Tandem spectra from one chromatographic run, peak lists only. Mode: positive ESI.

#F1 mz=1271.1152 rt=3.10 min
strong (>30%): 350.1157
medium (5-30%): 85.0527 104.8496 106.0663 127.9045 160.0389 174.0539 176.0591 192.0546 333.1778 351.1209 353.1229 353.2648 372.8490 373.0924 558.2249 738.3278 922.0135

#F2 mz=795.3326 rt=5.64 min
strong (>30%): 409.1631 410.1639
medium (5-30%): 166.1328 169.0329 210.9831 218.8570 283.1742 321.9178 329.1049 371.3117 409.2671 438.3225 476.9345 489.1102 604.1597 607.5505 668.0369 691.5977

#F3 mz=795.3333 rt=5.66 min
strong (>30%): 409.1614 410.1633
medium (5-30%): 105.0696 125.0286 176.9387 226.1092 330.3827 332.2751 408.0462 409.2249 411.1555 411.1872 436.8379 483.0936 494.1082 537.5807 605.0590 606.8254

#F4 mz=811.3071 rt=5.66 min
strong (>30%): 425.1369 426.1373
medium (5-30%): 136.0148 175.9959 184.0742 272.0494 286.8725 309.1081 355.6753 369.3033 425.2056 427.1403 428.1352 551.5245 568.3306 571.1776 589.4022 696.0063

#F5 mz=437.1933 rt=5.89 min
strong (>30%): 437.1924
medium (5-30%): 84.0822 84.9575 102.0916 109.0972 178.9353 193.9643 197.0774 198.1953 214.8902 232.9362 236.9215 274.8994 279.0380 284.1718 284.2857 320.1688 323.9824

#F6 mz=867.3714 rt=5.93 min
strong (>30%): 453.1663
medium (5-30%): 205.0939 351.0304 356.1064 437.1934 438.1927 439.2049 453.2144 454.1689 455.1188 455.1622 472.8968 543.2366 603.5145 605.5722 616.3029 700.1919 754.0476

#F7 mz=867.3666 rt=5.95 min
strong (>30%): 453.1651
medium (5-30%): 107.0842 290.9573 373.7823 437.1926 454.1736 455.1675 456.1646 463.1906 507.3678 582.9864 592.0205 603.5416 605.5477 617.3100 714.3066 737.0051 824.8525

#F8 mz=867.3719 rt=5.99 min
strong (>30%): 453.1678
medium (5-30%): 437.1925 438.1952 454.1688 455.1686
weak (<5%): 182.1675 301.8092 341.3115 393.8807 404.3847 414.9743 436.7013 439.1931 452.1178 453.2452 455.0093 455.2595 456.1685

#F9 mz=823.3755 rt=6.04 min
strong (>30%): 437.1952 438.1992
medium (5-30%): 121.0935 183.0940 186.0892 384.6752 404.2322 416.2178 435.1856 437.2383 439.1999 476.0012 567.5486 616.0561 620.9999 634.6120 706.9514 714.3756

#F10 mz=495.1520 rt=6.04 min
strong (>30%): 437.1938
medium (5-30%): 133.0840 139.8387 142.9992 144.0662 149.0184 164.9357 177.0919 203.0379 322.9348 353.2125 365.1167 391.1390 437.4015 438.1959 439.1897 441.1108 477.1208

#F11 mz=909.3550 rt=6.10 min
strong (>30%): 437.1929 438.1967 499.1624
medium (5-30%): 394.6857 439.1993 491.1296 492.1381 495.1500 496.1544 497.1527
weak (<5%): 233.0508 391.3714 424.9709 428.0416 453.1573 471.1602 501.1724 517.1763

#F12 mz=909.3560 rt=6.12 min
strong (>30%): 437.1927 438.1968 499.1638
medium (5-30%): 437.2522 439.2032 491.1298 495.1509 496.1562 497.1475 500.1737
weak (<5%): 124.9964 145.0605 185.0116 296.9456 489.1761 493.1557 496.2226 498.1563

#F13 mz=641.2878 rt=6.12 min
strong (>30%): 300.1116 367.1499 434.1872 434.6862
medium (5-30%): 120.0785 166.0328 227.1207 227.1746 231.1256 234.0785 247.0951 285.1848 301.1186 367.6509 368.1505 415.2097 435.1987 437.1892

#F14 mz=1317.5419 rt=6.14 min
strong (>30%): 489.1344 903.3347
medium (5-30%): 415.2188 483.1844 489.0837 489.2068 490.1372 491.1419 495.1472 507.1492 530.1676 562.1113 771.1860 886.9277 903.9778 904.3368 905.3456 906.3536

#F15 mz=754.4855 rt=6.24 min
strong (>30%): 437.1934 438.1965
medium (5-30%): 138.0578 158.8855 168.0650 184.0714 198.9739 281.1371 348.8921 381.2984 393.3002 439.2013 471.2467 492.9993 563.4926 575.5514 579.0093 687.0929

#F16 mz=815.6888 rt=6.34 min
strong (>30%): 184.0727
medium (5-30%): 86.0936 134.9988 185.0778 186.0756 207.9919 215.0826 216.1217 345.1558 389.0229 397.0940 437.1864 438.2057 521.8789 579.1530 630.5466 630.9718 676.6028

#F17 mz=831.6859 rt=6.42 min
strong (>30%): 184.0728
medium (5-30%): 81.0655 104.1050 156.0444 177.0629 222.8954 234.1210 244.9094 265.2724 354.1286 356.8496 382.1725 428.1935 436.0405 453.1703 550.4839 578.9140 665.6754

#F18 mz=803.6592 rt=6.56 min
strong (>30%): 184.0730
medium (5-30%): 64.0960 117.9963 225.9954 245.0896 298.1899 306.9934 377.0443 384.1995 416.2256 488.9249 505.2115 510.8974 515.8066 550.7399 624.5365 662.9950 751.1132

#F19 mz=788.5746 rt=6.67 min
strong (>30%): 184.0730 605.5577
medium (5-30%): 117.0912 137.1484 158.0972 166.0660 176.1383 185.0783 186.0729 243.0029 270.1150 352.2904 590.1019 604.5307 606.5352 646.6418 731.2743 754.2605

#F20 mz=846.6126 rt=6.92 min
strong (>30%): 184.0746 661.6157 807.9980
medium (5-30%): 175.1477 203.0918 233.1827 240.7368 319.2197 353.2761 358.1687 460.1707 485.2487 535.2048 544.3212 551.2458 660.6124 662.6166 662.6599

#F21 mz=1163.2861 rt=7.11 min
strong (>30%): 242.2834
medium (5-30%): 128.8369 190.8539 243.2883 244.2937 284.9195 300.8873 303.9536 558.7885 646.2981 661.6500 663.1182 734.5085 762.4991 867.0179 922.0036 923.0031 1043.0789

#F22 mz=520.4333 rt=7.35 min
strong (>30%): 184.0718 242.2834 243.2870
medium (5-30%): 46.9470 88.8826 98.9862 125.9003 149.0184 150.0564 169.1026 225.0611 226.1210 241.1349 244.2844 290.1305 319.2233 472.2571 480.1869

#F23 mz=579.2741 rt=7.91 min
strong (>30%): 579.2752
medium (5-30%): 119.0835 156.0767 159.0460 159.1187 170.0086 210.0427 219.1304 222.1866 225.1089 236.9735 244.1229 264.2696 339.9756 351.4142 439.4091 561.2661 577.3987

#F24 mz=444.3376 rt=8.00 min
strong (>30%): 444.3328
medium (5-30%): 108.9208 166.0662 175.0505 184.0813 259.0574 269.1686 281.2207 283.2713 284.2725 297.3157 299.1935 323.9862 339.2065 370.3661 371.1853 398.2479 400.2458

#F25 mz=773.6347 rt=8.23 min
strong (>30%): 184.0736
medium (5-30%): 101.0698 125.0008 185.0748 227.2344 264.2691 265.2769 282.2862 339.2882 574.5558 591.5369 604.5307 629.5430 633.5812 661.6040 758.5655 770.6061 771.6052

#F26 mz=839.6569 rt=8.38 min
strong (>30%): 184.0724 782.5870
medium (5-30%): 96.9185 124.9986 126.0476 128.0823 146.9787 184.1015 247.9802 401.0574 505.3864 577.5139 581.2458 656.5901 778.6143 780.6027 837.6145 837.6727

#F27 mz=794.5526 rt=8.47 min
strong (>30%): 184.0741 606.5497
medium (5-30%): 80.0538 131.1259 133.9914 164.0154 186.0786 195.0594 266.8481 295.2180 527.3652 535.4344 536.4500 542.5094 605.5462 618.5679 635.5175 791.5294

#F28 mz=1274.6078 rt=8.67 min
strong (>30%): 637.3052 638.3108
medium (5-30%): 582.2443 639.3124
weak (<5%): 368.3301 581.2468 581.3181 581.3900 592.6066 613.0312 640.3029 640.9232 660.2953 661.6765 678.3215 681.5040 815.5269 1274.6152

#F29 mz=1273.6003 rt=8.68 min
strong (>30%): 637.3060 638.3113
medium (5-30%): 233.0333 359.1815 481.2068 581.2465 582.2532 632.8006 639.3118 654.3300 660.2906 785.5833 840.6486
weak (<5%): 254.0647 641.2112 643.5151 648.6249 659.2845

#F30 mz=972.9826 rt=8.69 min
strong (>30%): 637.3043
medium (5-30%): 335.2177 337.1036 337.1610 339.2582 581.2389 628.6021 629.5986 630.6149 631.6281 638.3076 639.3046 646.6110 654.3272 655.3276 659.2833 660.2879 661.2799

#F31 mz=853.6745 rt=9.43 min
strong (>30%): 184.0720
medium (5-30%): 212.1485 231.0896 268.0074 280.3050 292.3293 303.1645 305.9789 577.5135 579.5436 658.6613 670.5812 680.3890 782.5674 783.5635 794.6044 851.6799 853.6749

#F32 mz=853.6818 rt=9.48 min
strong (>30%): 184.0727 305.9802
medium (5-30%): 146.9769 264.2826 269.2501 283.9977 363.1900 577.5128 580.5272 601.5314 689.6158 782.5660 784.5794 795.6069 807.9987 813.5762 851.6504 853.6829

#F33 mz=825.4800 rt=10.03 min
strong (>30%): 184.0740 305.9809 630.6148 825.4819
medium (5-30%): 134.1227 146.9775 175.1085 206.0489 264.2664 278.2851 306.9875 479.4081 642.5907 688.6172 756.5405 766.5707 822.6237 823.6591

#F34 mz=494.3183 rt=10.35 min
strong (>30%): 253.0437 309.1035 365.1672 421.2331
medium (5-30%): 88.9294 101.0677 150.0539 177.0919 188.8763 206.0401 251.0981 254.0419 306.3148 336.7956 366.1722 384.1801 405.3239 439.2881

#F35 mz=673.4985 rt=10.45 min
strong (>30%): 119.0863 673.4964
medium (5-30%): 90.9731 109.0992 111.0477 135.1031 157.1189 175.1503 191.0874 209.1275 239.2384 336.2216 375.2479 386.3023 459.2714 519.3732 585.5359 617.5043

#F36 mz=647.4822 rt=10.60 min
strong (>30%): 645.4709 647.4850
medium (5-30%): 99.1266 109.1034 133.1138 261.2214 262.2548 264.2654 265.2770 277.2180 282.2791 335.2191 507.3651 508.4698 559.4843 585.4849 644.6031 645.6332

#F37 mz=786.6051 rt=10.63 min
strong (>30%): 184.0720
medium (5-30%): 124.9942 146.9818 185.0852 203.1249 339.2870 588.5703 599.5151 603.5302 747.4902 783.5643
weak (<5%): 130.0946 252.2794 263.2334 578.5140 606.5665 666.4769 784.5799

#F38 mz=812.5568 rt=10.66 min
strong (>30%): 87.0419 145.0836 175.1306 184.0727 200.1205 203.1299 261.1707 634.6090 796.6638 808.5683 809.5825 810.5945
medium (5-30%): 233.1769 258.1671 284.7135 285.2065 291.2143 617.6014

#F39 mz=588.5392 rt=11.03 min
strong (>30%): 588.5418
medium (5-30%): 117.0829 202.1133 294.1813 295.1675 319.1602 322.2037 353.1910 363.1906 371.2357 383.3556 412.3266 433.3558 441.0075 463.3756 570.4852 586.5161 586.6237

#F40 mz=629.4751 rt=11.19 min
strong (>30%): 629.4728
medium (5-30%): 73.8846 89.0551 95.0817 97.0594 97.1005 141.0897 173.9973 208.9580 227.1924 267.0040 283.2844 291.1973 313.2724 318.2012 319.2339 591.4982 626.6467

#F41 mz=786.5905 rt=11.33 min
strong (>30%): 184.0729 783.5649 786.5914
medium (5-30%): 87.0431 117.0906 124.0864 145.0798 157.1212 186.0840 264.1827 291.2099 306.7365 337.3093 371.0094 605.5584 782.5642 784.5773 784.6681

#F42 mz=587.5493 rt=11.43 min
strong (>30%): 587.5527
medium (5-30%): 124.0892 131.0443 165.0867 190.9697 199.1202 228.9460 255.0484 264.2700 268.1621 309.1400 365.2352 409.3488 519.2742 539.5513 543.3025 570.7651 585.6183

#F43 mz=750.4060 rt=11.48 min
strong (>30%): 117.0913 184.0724 320.1456 709.3785 710.3862 711.3848 712.3777
medium (5-30%): 125.1343 187.1050 264.2634 292.1641 451.3487 451.3783 504.5916 577.5408 688.6137 747.4947 748.6181

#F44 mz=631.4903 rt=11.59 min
strong (>30%): 629.5515 631.4940
medium (5-30%): 95.0859 204.9807 209.1225 247.1645 263.2373 268.9997 290.9650 321.2376 372.2861 373.2280 375.2497 575.5153 588.9839 590.9781 629.4019 629.4797

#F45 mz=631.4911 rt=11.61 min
strong (>30%): 313.2787 631.4913
medium (5-30%): 56.0456 89.0571 109.0953 137.1310 177.1664 257.2150 262.2511 270.2561 288.1504 314.2766 343.1799 357.0869 585.5422 586.5450 629.3601 629.4797

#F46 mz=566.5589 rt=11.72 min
strong (>30%): 264.2668 282.2792 299.3018 310.3076
medium (5-30%): 135.0058 264.3117 267.0951 278.2849 281.2960 283.2803 291.2322 309.3299 311.3097 312.3265 328.3408 348.9072 350.2192 564.3604

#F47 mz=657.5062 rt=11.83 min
strong (>30%): 657.5064
medium (5-30%): 89.0570 133.0864 137.1368 151.1494 161.1311 177.1079 203.1429 245.2280 261.1806 279.2228 319.2260 320.2263 321.2349 339.2880 375.2502 393.3360 569.5397

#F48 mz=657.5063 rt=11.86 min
strong (>30%): 319.2259 657.5061
medium (5-30%): 93.0650 111.1205 121.1066 236.2304 321.2387 337.2759 339.2908 340.2798 349.2673 354.3455 367.3422 375.2544 402.2643 574.1789 588.4081 655.6149

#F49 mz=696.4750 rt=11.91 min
strong (>30%): 511.2535 567.3220 568.3265 623.3818 624.3856
medium (5-30%): 243.1734 321.2581 337.2833 363.1673 426.3485 426.4224 497.3699 512.2625 512.3292 625.4084 645.3707 679.4552 694.6317

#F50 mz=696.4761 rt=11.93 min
strong (>30%): 511.2580 567.3232 623.3867 624.3921
medium (5-30%): 109.0641 147.1150 188.1561 203.1233 250.0508 251.0419 363.1687 419.2377 455.1985 456.2034 512.2668 568.3301 645.3638 694.6168

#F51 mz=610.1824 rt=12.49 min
strong (>30%): 149.0432 239.0939 266.9996 285.0099 299.0623 355.0687 356.0677 357.0651 418.9935
medium (5-30%): 221.0845 240.0946 264.2693 281.0529 283.2609 400.9786 402.9945 416.0359 417.0291

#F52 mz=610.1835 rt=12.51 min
strong (>30%): 149.0442 239.0957 266.9977 281.0527 285.0108 299.0614 355.0685 356.0701
medium (5-30%): 221.0830 222.0828 301.0575 344.9729 357.0698 400.9828 401.9819 415.0302 419.9880 489.0521

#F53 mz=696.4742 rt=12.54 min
strong (>30%): 560.4998 561.5065
medium (5-30%): 87.0440 133.0862 158.0196 184.0823 197.2000 229.1440 300.9802 311.2976 318.1194 337.2902 359.1962 369.3944 471.2550 495.0004 562.5070 694.6147

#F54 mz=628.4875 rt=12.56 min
strong (>30%): 560.4987
medium (5-30%): 561.5028 561.5942 562.5022
weak (<5%): 90.9693 99.0396 109.1013 111.1184 149.1324 263.2332 282.2816 283.2806 313.2681 423.3696 467.7752 519.3525 558.9389 564.2668

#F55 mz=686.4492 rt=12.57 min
strong (>30%): 560.4995 561.4984
medium (5-30%): 101.0797 124.0978 204.7723 211.1446 242.2753 248.2054 264.2650 265.2528 304.1928 337.2175 416.3147 520.5128 645.4645 649.5618 684.5874 684.6271

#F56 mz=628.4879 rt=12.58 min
strong (>30%): 560.5019 561.5046
medium (5-30%): 97.0997 134.9987 313.2734 562.5080
weak (<5%): 81.0672 207.1714 213.0117 245.2172 263.2298 345.0337 359.3507 398.9021 558.2338 559.3616 559.9729 560.3776

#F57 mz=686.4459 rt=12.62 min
strong (>30%): 560.4984 561.5054
medium (5-30%): 177.1129 177.1341 266.7211 287.1784 300.0669 300.2908 317.2017 405.2315 431.0853 549.2850 625.9627 649.4040 655.1002 668.6677 684.0682 684.2866

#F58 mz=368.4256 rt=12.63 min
strong (>30%): 368.4251
medium (5-30%): 82.9414 95.0820 96.9226 101.0640 170.0945 211.1221 226.1186 228.1588 230.1389 301.0916 304.2318 310.0531 310.1686 312.1849 324.3270 325.3216 366.3152

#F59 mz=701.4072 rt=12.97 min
strong (>30%): 184.0733 701.4120
medium (5-30%): 75.0254 108.0884 183.8804 185.0765 185.1171 196.9771 207.2118 215.1614 261.1638 264.2665 334.2202 561.4895 562.5451 563.3752 663.4548 685.6459

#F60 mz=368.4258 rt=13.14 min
strong (>30%): 368.4245
medium (5-30%): 109.0495 142.1236 173.1018 182.1003 186.1273 209.1651 213.1165 226.0435 229.1263 240.2592 262.8724 286.1761 324.3244 325.3237 327.1497

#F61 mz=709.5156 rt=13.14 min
strong (>30%): 184.0720 495.2654 496.2728 551.3283 607.3904 663.4576 664.4581
medium (5-30%): 306.2699 407.9781 439.2029 549.4924 552.3297 608.3903 609.3878 643.5272 644.5377 644.6017 665.4690

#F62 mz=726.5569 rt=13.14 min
strong (>30%): 542.4894 666.4785 685.4351 686.4394
medium (5-30%): 146.9795 203.1274 266.2909 361.2766 543.4933 544.4861 589.5163 660.5879 666.5633 667.4850 687.4448 688.4399 722.6539 726.5600

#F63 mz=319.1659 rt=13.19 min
strong (>30%): 213.1123 237.1162 319.1654
medium (5-30%): 50.9661 121.0849 133.0796 158.0824 178.1253 214.1101 229.2588 236.0993 238.1125 261.1734 262.1252 277.1421 278.1357 286.1324 302.1441

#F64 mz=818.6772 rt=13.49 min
strong (>30%): 184.0729
medium (5-30%): 185.0772 333.0291 378.8649 471.8470 484.7980 490.8877 492.8436 508.8273 578.8614 598.6315 627.8849 633.5811 670.6750 701.6341 728.5034 753.0547 816.7073

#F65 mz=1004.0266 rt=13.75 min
strong (>30%): 943.9922 945.0043
medium (5-30%): 140.0691 189.0949 523.6603 623.0026 656.8419 675.7291 739.8300 760.5626 792.6072 809.6268 827.5475 864.4975 918.9723 922.0087 945.9924 989.8409

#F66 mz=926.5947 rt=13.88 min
strong (>30%): 922.0120 923.0102
medium (5-30%): 789.9717 924.0161 925.0060
weak (<5%): 263.9076 267.1825 283.0568 433.9340 451.9605 743.6954 791.0093 850.1965 856.6366 910.5790 913.6709 916.8161 923.2601

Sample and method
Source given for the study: Homo sapiens
MS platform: maXis
Study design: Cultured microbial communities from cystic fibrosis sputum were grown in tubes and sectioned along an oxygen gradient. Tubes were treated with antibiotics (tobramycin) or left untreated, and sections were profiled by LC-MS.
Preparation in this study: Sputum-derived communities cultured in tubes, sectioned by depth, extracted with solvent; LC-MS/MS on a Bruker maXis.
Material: sputum culture section
Treatment: tobramycin
Study: 3D WinCF Tubes
Repository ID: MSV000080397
